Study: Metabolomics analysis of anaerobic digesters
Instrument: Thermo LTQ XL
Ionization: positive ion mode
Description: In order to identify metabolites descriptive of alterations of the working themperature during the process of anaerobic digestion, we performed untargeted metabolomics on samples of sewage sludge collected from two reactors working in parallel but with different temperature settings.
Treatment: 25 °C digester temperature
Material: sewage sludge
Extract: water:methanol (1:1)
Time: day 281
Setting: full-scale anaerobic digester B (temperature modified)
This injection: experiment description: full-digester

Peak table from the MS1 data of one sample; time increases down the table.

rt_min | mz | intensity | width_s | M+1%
0.06 | 88.075 | 3.5e5 | 9 | -
0.08 | 59.060 | 2.8e5 | 7 | -
0.13 | 111.066 | 2.1e4 | 20 | -
0.14 | 59.060 | 3.1e5 | 8 | -
0.16 | 326.068 | 8.5e3 | 15 | -
0.20 | 60.044 | 3.6e5 | 4 | -
0.20 | 105.042 | 8.6e3 | 12 | -
0.22 | 88.075 | 3.3e5 | 7 | -
0.24 | 60.044 | 3.6e5 | 11 | -
0.24 | 306.263 | 1.3e4 | 38 | -
0.25 | 124.087 | 8.1e3 | 8 | -
0.27 | 112.896 | 1.2e4 | 7 | -
0.28 | 164.110 | 1.4e5 | 20 | -
0.28 | 114.091 | 1.4e4 | 16 | -
0.33 | 88.075 | 3.3e5 | 9 | -
0.33 | 59.060 | 3.0e5 | 8 | -
0.33 | 171.148 | 6.2e4 | 21 | -
0.33 | 198.185 | 4.7e4 | 16 | -
0.36 | 59.060 | 2.4e5 | 6 | -
0.38 | 260.933 | 9.4e4 | 14 | -
0.38 | 277.960 | 2.6e4 | 9 | -
0.38 | 336.310 | 2.0e4 | 4 | -
0.38 | 262.929 | 1.4e4 | 16 | -
0.39 | 358.240 | 8.6e4 | 7 | -
0.41 | 330.209 | 2.9e5 | 6 | 12
0.41 | 344.225 | 2.6e5 | 5 | 12
0.41 | 268.103 | 1.9e5 | 10 | 8
0.41 | 351.138 | 1.1e4 | 8 | -
0.41 | 180.976 | 1.0e4 | 10 | -
0.42 | 60.044 | 3.9e5 | 10 | -
0.42 | 316.193 | 5.0e4 | 6 | 12
0.42 | 365.154 | 1.2e4 | 8 | -
0.44 | 64.015 | 3.8e5 | 9 | 2
0.44 | 424.362 | 1.6e4 | 11 | 45
0.44 | 168.933 | 1.5e4 | 5 | -
0.44 | 104.992 | 1.2e4 | 6 | -
0.47 | 59.060 | 2.6e5 | 4 | -
0.49 | 88.075 | 2.8e5 | 4 | -
0.49 | 620.491 | 1.7e4 | 5 | -
0.49 | 634.507 | 9.0e3 | 5 | -
